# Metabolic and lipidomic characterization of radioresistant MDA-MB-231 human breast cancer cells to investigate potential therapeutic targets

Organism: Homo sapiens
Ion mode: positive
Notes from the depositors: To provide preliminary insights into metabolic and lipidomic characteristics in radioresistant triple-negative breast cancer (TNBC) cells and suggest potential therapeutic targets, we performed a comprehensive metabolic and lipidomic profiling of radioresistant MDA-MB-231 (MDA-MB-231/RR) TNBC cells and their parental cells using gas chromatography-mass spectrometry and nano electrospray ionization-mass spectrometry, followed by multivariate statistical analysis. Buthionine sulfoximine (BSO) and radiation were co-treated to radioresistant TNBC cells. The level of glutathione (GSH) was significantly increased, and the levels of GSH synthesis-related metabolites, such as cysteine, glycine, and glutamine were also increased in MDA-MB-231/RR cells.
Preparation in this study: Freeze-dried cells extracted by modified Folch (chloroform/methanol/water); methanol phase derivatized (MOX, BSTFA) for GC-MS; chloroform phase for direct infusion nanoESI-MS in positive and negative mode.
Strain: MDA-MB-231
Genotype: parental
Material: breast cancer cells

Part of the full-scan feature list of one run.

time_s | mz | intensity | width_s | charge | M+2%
28 | 507.6 | 5.4e4 | 6 | - | -
28 | 594.7 | 4.4e4 | 12 | - | -
29 | 804.9 | 3.7e4 | 11 | - | -
29 | 801.8 | 5.3e4 | 3 | - | -
29 | 786.0 | 4.9e4 | 2 | - | -
29 | 818.5 | 5.2e4 | 6 | - | -
29 | 610.9 | 4.4e4 | 4 | - | -
29 | 789.2 | 4.2e4 | 5 | - | -
29 | 1011.4 | 1.3e5 | 7 | - | -
30 | 802.9 | 9.6e4 | 9 | 1 | -
30 | 1009.3 | 3.9e4 | 8 | - | -
30 | 819.0 | 7.0e4 | 8 | - | -
30 | 761.8 | 5.3e4 | 3 | - | -
30 | 800.3 | 4.7e4 | 6 | - | -
30 | 801.5 | 6.2e4 | 3 | - | -
30 | 1010.6 | 5.9e4 | 5 | - | -
30 | 506.6 | 1.4e5 | 9 | - | -
30 | 800.9 | 8.1e4 | 16 | - | -
30 | 1013.6 | 4.3e4 | 3 | 1 | -
31 | 732.5 | 6.2e4 | 10 | - | -
31 | 801.7 | 7.7e4 | 13 | - | -
31 | 578.7 | 4.0e4 | 12 | - | -
31 | 785.9 | 4.3e4 | 1 | - | -
31 | 595.1 | 4.2e4 | 4 | 1 | -
32 | 1013.0 | 6.8e4 | 4 | - | -
32 | 787.9 | 7.7e4 | 14 | - | -
32 | 761.4 | 5.9e4 | 3 | - | -
32 | 803.2 | 1.0e5 | 2 | 1 | -
32 | 746.5 | 3.7e4 | 10 | - | -
32 | 610.9 | 4.1e4 | 3 | - | -
32 | 593.1 | 3.9e4 | 4 | - | -
32 | 787.2 | 1.0e5 | 3 | - | -
32 | 786.1 | 4.9e4 | 2 | - | -
33 | 1010.8 | 8.1e4 | 3 | - | -
33 | 786.7 | 1.1e5 | 8 | - | -
33 | 801.2 | 8.0e4 | 2 | - | -
33 | 803.4 | 7.6e4 | 3 | - | -
33 | 761.6 | 5.6e4 | 2 | - | -
33 | 732.3 | 3.9e4 | 1 | - | -
33 | 761.2 | 3.8e4 | 1 | - | -
